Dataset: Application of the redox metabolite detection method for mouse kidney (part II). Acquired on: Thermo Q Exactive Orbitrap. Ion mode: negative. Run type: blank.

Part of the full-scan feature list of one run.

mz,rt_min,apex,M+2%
94.981,10.06,7.4e6,-
194.906,10.06,6.1e6,-
172.958,10.10,2.5e6,-
182.988,10.10,6.7e5,-
88.988,10.20,6.7e5,-
94.981,10.46,6.0e6,-
96.960,10.46,2.7e6,-
88.988,10.46,1.4e6,-
121.029,10.46,7.4e5,-
288.949,10.49,5.4e5,-
91.022,10.57,1.0e6,-
100.986,10.57,7.4e5,-
158.934,10.57,4.7e5,-
96.960,10.60,5.1e6,-
216.909,10.60,1.3e6,-
118.942,10.60,1.2e6,-
194.927,10.60,1.0e6,-
252.915,10.64,8.4e5,-
270.925,10.64,5.0e5,-
94.981,10.68,5.1e6,-
115.076,10.71,7.4e5,-
100.986,10.89,8.7e5,-
121.029,10.97,7.6e5,-
115.076,10.97,7.0e5,-
100.986,11.15,8.8e5,-
91.022,11.19,1.1e6,-
115.076,11.19,6.4e5,-
94.981,11.33,4.9e6,-
135.971,11.33,1.4e6,-
84.009,11.33,6.8e5,-
115.076,11.40,7.4e5,-
238.870,11.48,2.0e6,-
240.871,11.51,2.8e6,-
237.871,11.51,1.9e6,-
234.872,11.51,1.9e6,-
242.873,11.51,1.1e6,-
236.870,11.51,1.1e6,-
239.871,11.51,1.1e6,-
162.893,11.51,6.1e5,-
100.986,11.69,9.1e5,-
115.076,11.73,7.0e5,-
91.022,11.87,9.3e5,-
121.029,11.95,7.3e5,-
116.928,11.95,6.9e5,-
188.939,11.95,5.6e5,-
228.932,11.95,4.6e5,-
84.009,11.98,6.9e5,-
122.967,11.98,5.8e5,-
115.076,12.02,6.4e5,-
100.986,12.09,8.5e5,-
100.986,12.53,7.9e5,-
115.076,12.53,6.8e5,-
172.958,12.67,2.3e6,-
100.986,12.67,7.5e5,-
121.029,12.96,8.0e5,-
293.175,12.96,4.7e5,-
91.022,13.04,8.8e5,-
116.928,13.22,1.1e6,-
91.022,13.26,8.8e5,-
121.029,13.26,7.6e5,-
100.985,13.47,7.5e5,-
135.971,13.51,9.7e5,-
115.076,13.55,7.4e5,-
91.022,13.58,9.8e5,-
121.029,13.58,8.0e5,-
106.041,13.73,8.2e5,-
94.993,13.76,5.9e5,-
135.971,13.80,8.3e5,-
94.981,14.03,7.2e6,-
94.993,14.13,6.7e5,-
116.928,14.28,2.5e6,-
100.986,14.31,7.2e5,-
91.022,14.38,9.5e5,-
94.993,14.46,8.9e5,-
106.041,14.48,7.8e5,-
406.902,14.50,1.2e6,-
135.971,14.50,8.9e5,-
115.076,14.58,7.4e5,-
94.993,14.65,9.7e5,-
91.022,14.65,9.3e5,-
94.981,14.75,8.3e6,-
94.993,14.75,1.2e6,-
73.029,14.85,5.0e5,-
121.029,14.90,7.9e5,-
115.076,14.90,7.0e5,-
94.981,14.93,8.9e6,-
95.980,14.93,4.8e5,-
258.921,15.08,5.1e5,-
121.029,15.10,8.6e5,-
76.970,15.10,6.2e5,-
94.993,15.18,1.1e6,-
91.022,15.23,9.6e5,-
115.076,15.55,6.9e5,-
94.993,15.68,1.0e6,-
91.022,15.73,9.2e5,-
121.029,15.75,7.6e5,-
94.993,15.83,1.1e6,-
272.883,16.08,2.7e6,-
94.981,16.10,6.8e6,-
273.883,16.10,6.6e5,-
116.928,16.20,5.3e6,-
94.993,16.20,1.1e6,-
121.029,16.28,8.0e5,-
115.076,16.28,6.5e5,-
100.986,16.33,7.1e5,-
91.022,16.35,9.0e5,-
116.928,16.40,6.8e6,-
115.076,16.47,6.7e5,-
91.022,16.50,9.5e5,-
328.925,16.65,1.4e6,-
117.929,16.65,8.9e5,-
100.985,16.65,7.5e5,-
116.928,16.67,7.9e6,-
195.906,16.72,1.3e6,-
194.906,16.75,8.1e6,-
115.076,16.80,6.4e5,-
117.929,16.90,1.0e6,-
84.009,16.90,5.0e5,-
192.911,16.90,4.6e5,-
314.886,17.00,4.6e5,-
100.986,17.05,7.8e5,-
135.945,17.05,7.4e5,-
91.022,17.07,9.2e5,-
94.993,17.22,1.0e6,-
135.945,17.25,1.1e6,-
121.029,17.27,6.9e5,-
116.928,17.32,8.9e6,-
115.076,17.37,7.3e5,-
143.108,17.55,1.6e6,-
91.022,17.67,9.3e5,-
117.929,17.72,1.1e6,-
137.940,17.72,5.3e5,-
135.945,17.75,1.3e6,-
100.986,17.75,8.2e5,-
114.934,17.75,4.9e5,-
94.993,17.77,1.0e6,-
121.029,17.82,7.1e5,-
73.029,17.82,5.1e5,-
135.945,17.92,1.3e6,-
91.022,17.95,9.3e5,-
115.076,17.95,6.5e5,-
117.929,17.97,9.7e5,-
116.928,18.00,8.4e6,-
94.993,18.00,1.1e6,-
84.009,18.00,7.9e5,-
91.022,18.07,9.6e5,-
121.029,18.10,7.4e5,-
73.029,18.12,5.2e5,-
94.993,18.15,1.1e6,-
100.985,18.25,7.5e5,-
91.022,18.27,8.7e5,-
116.928,18.35,8.0e6,-
100.986,18.35,8.0e5,-
91.022,18.45,9.2e5,-
121.029,18.54,6.9e5,-
91.022,18.64,8.5e5,-
116.928,18.67,6.5e6,-
94.993,18.67,1.1e6,-
117.929,18.67,7.8e5,-
91.022,18.77,8.9e5,-
100.986,18.77,7.7e5,-
135.945,18.84,5.2e5,-
250.947,18.89,9.1e5,-
116.928,18.92,6.3e6,-
94.993,18.92,1.2e6,-
100.986,18.97,8.0e5,-
135.945,18.97,4.7e5,-
115.076,19.07,6.2e5,-
116.928,19.14,5.4e6,-
94.993,19.24,1.2e6,-
121.029,19.27,7.1e5,-
73.029,19.27,5.1e5,-
91.022,19.29,9.9e5,-
116.928,19.32,5.4e6,-
91.022,19.39,8.7e5,-
100.986,19.42,7.6e5,-
115.076,19.57,6.6e5,-
91.022,19.79,9.0e5,-
100.986,19.87,8.1e5,-
121.029,19.87,6.7e5,-
91.022,19.94,9.3e5,-
116.928,20.04,4.8e6,-
84.009,20.04,9.2e5,-
100.986,20.04,8.0e5,-
122.967,20.04,5.0e5,-
100.985,20.17,8.8e5,-
91.022,20.29,9.8e5,-
115.076,20.29,7.1e5,-
73.029,20.29,5.2e5,-
94.993,20.32,1.2e6,-
100.986,20.32,9.4e5,-
122.967,20.37,5.6e5,-
115.076,20.44,5.9e5,-
122.967,20.47,5.9e5,-
94.993,20.54,1.2e6,-
100.986,20.54,1.1e6,-
121.029,20.57,6.1e5,-
115.076,20.57,6.1e5,-
73.029,20.59,4.9e5,-
115.076,20.72,6.6e5,-
73.029,20.82,5.1e5,-
121.029,20.87,6.7e5,-
